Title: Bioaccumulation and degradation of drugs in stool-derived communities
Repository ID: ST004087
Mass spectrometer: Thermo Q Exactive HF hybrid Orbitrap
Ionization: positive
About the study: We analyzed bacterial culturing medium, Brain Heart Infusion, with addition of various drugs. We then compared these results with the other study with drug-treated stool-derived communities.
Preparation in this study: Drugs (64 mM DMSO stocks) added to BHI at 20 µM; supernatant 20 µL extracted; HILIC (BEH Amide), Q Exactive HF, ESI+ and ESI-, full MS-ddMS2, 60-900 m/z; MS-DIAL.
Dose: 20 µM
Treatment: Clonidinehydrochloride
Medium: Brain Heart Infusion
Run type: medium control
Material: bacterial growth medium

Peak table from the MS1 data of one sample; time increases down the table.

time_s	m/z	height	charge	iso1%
58	493.148	7.4e5	-	-
58	223.144	4.8e5	-	-
58	162.076	4.6e5	-	-
58	274.012	4.5e5	-	-
58	218.154	4.4e5	-	-
58	483.243	4.4e5	-	-
58	313.176	4.2e5	-	-
58	197.129	2.5e6	-	-
58	85.040	1.2e6	-	-
58	258.074	8.4e5	-	-
58	378.201	5.2e5	-	-
59	150.058	5.8e5	-	-
59	119.090	4.3e5	-	-
59	89.116	3.5e5	-	-
59	230.007	3.4e6	-	-
59	230.050	1.6e6	-	-
59	515.180	1.1e6	-	-
59	228.009	5.6e5	-	-
59	133.032	5.0e5	-	-
59	472.138	4.7e5	-	-
59	243.148	3.2e6	-	-
59	306.027	7.7e5	-	-
59	483.293	6.4e5	-	-
59	146.081	5.9e5	-	-
59	456.318	4.8e5	-	-
59	87.100	4.6e5	-	-
59	262.130	4.0e5	-	-
60	229.963	4.4e6	-	-
60	213.980	3.5e6	-	-
60	231.959	2.8e6	-	-
60	232.004	2.2e6	-	-
60	398.064	2.1e6	-	-
60	154.990	2.1e6	-	-
60	232.000	1.6e6	-	-
60	300.192	1.6e6	-	-
60	235.016	1.5e6	-	-
60	265.000	1.3e6	-	-
60	505.274	1.1e6	-	-
60	287.208	1.1e6	-	-
60	158.118	1.0e6	-	-
